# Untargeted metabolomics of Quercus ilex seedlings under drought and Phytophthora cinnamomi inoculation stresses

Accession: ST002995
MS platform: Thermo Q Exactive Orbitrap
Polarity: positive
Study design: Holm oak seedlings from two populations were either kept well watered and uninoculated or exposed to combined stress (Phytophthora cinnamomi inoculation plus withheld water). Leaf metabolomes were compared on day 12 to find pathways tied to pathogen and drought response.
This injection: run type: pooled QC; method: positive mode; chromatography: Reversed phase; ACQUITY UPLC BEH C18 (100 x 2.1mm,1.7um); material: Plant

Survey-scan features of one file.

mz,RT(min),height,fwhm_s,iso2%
368.1548,0.49,1.5e6,4,-
172.0964,0.49,1.4e6,6,-
201.0866,0.49,1.4e6,4,-
312.1289,0.49,1.3e6,3,-
269.0675,0.49,8.9e5,3,-
113.0595,0.50,9.1e6,5,-
149.0806,0.50,8.8e6,3,-
183.0683,0.50,8.7e6,4,-
162.0758,0.50,6.4e6,6,-
291.1294,0.50,5.5e6,3,-
143.0700,0.50,5.3e6,5,-
133.0493,0.50,5.0e6,10,-
167.0910,0.50,4.9e6,3,-
199.0633,0.50,4.0e6,3,-
197.0475,0.50,3.9e6,3,-
156.0652,0.50,3.8e6,5,-
253.1026,0.50,3.7e6,3,-
93.0333,0.50,3.5e6,4,-
198.0758,0.50,3.1e6,3,-
202.1070,0.50,3.0e6,3,-
219.0972,0.50,2.8e6,4,-
497.0917,0.50,2.8e6,3,-
153.0543,0.50,2.6e6,5,-
333.1369,0.50,2.6e6,4,-
265.0914,0.50,2.4e6,4,-
248.1123,0.50,2.3e6,3,-
178.1071,0.50,2.2e6,3,-
242.1575,0.50,2.2e6,2,-
142.0860,0.50,2.0e6,3,-
158.1536,0.50,1.8e6,2,-
167.0369,0.50,1.8e6,3,-
181.0526,0.50,1.8e6,4,-
153.0577,0.50,1.6e6,8,-
315.0706,0.50,1.6e6,4,-
189.1232,0.50,1.6e6,4,-
233.1126,0.50,1.5e6,4,-
372.1495,0.50,1.4e6,5,-
607.2073,0.50,1.2e6,4,-
305.0652,0.50,1.2e6,4,-
217.1179,0.50,1.1e6,2,-
154.0496,0.50,1.1e6,4,-
188.0914,0.51,8.8e6,5,-
173.0554,0.51,8.0e6,4,-
113.0343,0.51,5.0e6,3,-
241.0737,0.51,4.6e6,4,-
158.0809,0.51,3.8e6,5,-
171.0650,0.51,3.7e6,5,-
128.0703,0.51,3.5e6,6,-
289.0689,0.51,3.4e6,4,-
131.0102,0.51,2.9e6,4,-
125.0232,0.51,2.8e6,8,-
262.1281,0.51,2.7e6,4,-
226.1281,0.51,2.5e6,4,-
300.1439,0.51,2.5e6,4,-
172.0601,0.51,2.5e6,4,-
238.0918,0.51,2.4e6,6,-
109.0647,0.51,2.2e6,4,-
245.0761,0.51,2.0e6,5,-
263.0878,0.51,1.4e6,4,-
293.0979,0.51,1.4e6,4,-
158.0921,0.51,1.3e6,6,-
324.1285,0.51,1.2e6,3,-
72.0806,0.53,5.9e6,4,-
238.1281,0.53,5.8e6,5,-
310.1491,0.53,4.8e6,4,-
595.1438,0.53,3.2e6,4,-
298.1493,0.53,2.9e6,3,-
228.1074,0.53,2.2e6,6,-
307.0803,0.53,2.1e6,4,-
79.0210,0.53,2.0e6,7,-
160.0601,0.53,2.0e6,5,-
328.1597,0.53,1.9e6,5,-
206.0656,0.53,1.7e6,6,-
119.0336,0.53,1.6e6,6,-
200.0550,0.53,1.4e6,4,-
256.1386,0.53,1.4e6,4,-
152.0564,0.53,1.4e6,5,-
123.0472,0.53,1.3e6,4,-
344.1335,0.54,4.7e6,4,-
340.1233,0.54,4.5e6,5,-
321.1152,0.54,3.3e6,9,-
300.1286,0.54,2.5e6,8,-
275.0736,0.54,2.5e6,4,-
211.0633,0.54,2.3e6,4,-
222.0605,0.54,1.9e6,4,-
261.0941,0.54,1.0e6,4,-
177.0057,0.54,9.9e5,4,-
330.1545,0.54,9.2e5,2,-
219.1336,0.54,8.9e5,17,-
159.0629,0.55,6.7e6,7,-
345.0791,0.55,3.7e6,7,-
305.0842,0.55,3.6e6,7,-
189.0727,0.55,2.4e6,5,-
291.9872,0.56,2.1e6,5,-
173.0414,0.56,1.5e6,5,-
157.0104,0.58,8.7e6,5,-
89.0595,0.58,5.9e6,9,-
321.9613,0.58,9.4e5,3,-
233.9453,0.59,1.4e6,4,-
107.0701,0.59,1.4e6,10,-
205.9870,0.59,1.2e6,5,-
322.1120,0.60,1.4e6,6,-
500.1029,0.60,1.2e6,10,-
316.1598,0.60,8.8e5,8,-
102.1276,0.64,2.7e6,5,-
229.1544,0.66,7.0e6,6,-
123.0551,0.66,3.3e6,10,-
300.1551,0.66,9.0e5,5,-
119.0188,0.67,1.3e6,177,-
227.0158,0.67,1.1e6,6,-
121.0857,0.67,8.6e5,13,-
143.0677,0.68,4.2e6,12,-
85.0646,0.68,4.0e6,13,-
196.0577,0.68,1.5e6,12,-
121.0074,0.68,8.7e5,174,-
139.0024,0.70,3.3e6,8,-
147.0286,0.70,3.1e6,8,-
175.0234,0.70,2.7e6,14,-
241.1543,0.70,2.3e6,13,-
150.0774,0.70,2.1e6,6,-
103.0752,0.70,1.8e6,13,-
111.0075,0.70,1.5e6,6,-
129.0180,0.71,5.9e6,13,-
152.0704,0.71,3.4e6,6,-
275.0735,0.71,2.3e6,6,-
291.9509,0.71,2.3e6,7,-
193.0341,0.71,1.8e6,8,-
157.0130,0.71,1.3e6,7,-
155.0337,0.72,1.1e6,105,-
332.1336,0.74,7.1e6,6,-
259.0922,0.75,3.2e6,6,-
152.0316,0.75,3.0e6,12,-
102.9701,0.75,1.8e6,14,-
84.0442,0.75,1.6e6,14,-
212.1126,0.79,1.1e6,15,-
245.0764,0.79,9.4e5,8,-
101.0232,0.80,3.5e6,10,-
177.0755,0.80,3.0e6,15,-
184.0603,0.80,9.3e5,13,-
240.1438,0.82,4.9e6,10,-
195.0862,0.82,2.7e6,15,-
376.1597,0.82,1.6e6,6,-
411.1468,0.82,9.5e5,6,-
123.0438,0.83,4.1e6,16,-
147.0438,0.83,2.3e6,16,-
119.0490,0.83,2.1e6,15,-
207.0861,0.84,2.5e6,15,-
229.0679,0.86,2.6e6,9,-
140.0704,0.86,1.0e6,11,-
252.1439,0.86,9.4e5,7,-
231.0836,0.87,6.9e6,14,-
261.0367,0.87,1.5e6,15,-
300.1439,0.87,1.1e6,9,-
226.1282,0.88,2.9e6,10,-
314.0914,0.88,1.4e6,6,-
188.0551,0.88,1.2e6,11,-
254.1595,0.88,9.9e5,12,-
242.1019,0.88,8.7e5,7,-
169.0467,0.90,2.8e6,11,-
130.0578,0.90,1.3e6,21,-
74.0599,0.91,1.2e6,10,-
171.0266,0.93,2.0e6,13,-
186.0758,0.93,1.4e6,16,-
143.0337,0.94,3.0e6,13,-
319.0996,0.97,1.8e6,14,-
268.1037,0.98,3.6e6,8,-
129.0180,0.98,2.3e6,9,-
314.1442,0.98,8.9e5,13,-
161.0110,1.01,6.5e6,6,32
151.0388,1.01,1.4e6,7,-
342.1155,1.02,1.5e6,8,-
649.2179,1.02,1.3e6,7,-
86.0963,1.03,7.3e6,11,-
171.0285,1.03,2.6e6,8,-
202.0708,1.03,1.8e6,14,-
320.1337,1.03,8.6e5,14,-
102.9701,1.05,1.8e6,11,-
284.0987,1.06,4.4e6,7,76
302.0867,1.06,3.1e6,9,-
152.0564,1.06,2.3e6,7,-
237.0730,1.07,4.4e6,7,-
137.0595,1.07,4.2e6,20,-
212.0915,1.07,1.5e6,7,-
179.0700,1.09,6.9e6,19,-
102.9701,1.09,1.9e6,9,-
197.0807,1.09,1.7e6,18,-
294.1544,1.12,4.2e6,13,-
611.1389,1.12,9.4e5,8,-
184.0602,1.13,3.1e6,13,-
201.0730,1.13,2.2e6,11,-
367.0631,1.17,2.5e6,7,-
170.0809,1.17,2.5e6,14,-
153.0179,1.17,2.3e6,8,-
188.0915,1.18,9.2e6,14,-
210.0733,1.18,1.1e6,14,-
116.9857,1.20,2.5e6,41,-
192.1227,1.20,9.2e5,12,-
935.0777,1.22,1.8e6,7,15
220.0813,1.22,1.8e6,13,-
225.0366,1.22,9.7e5,13,-
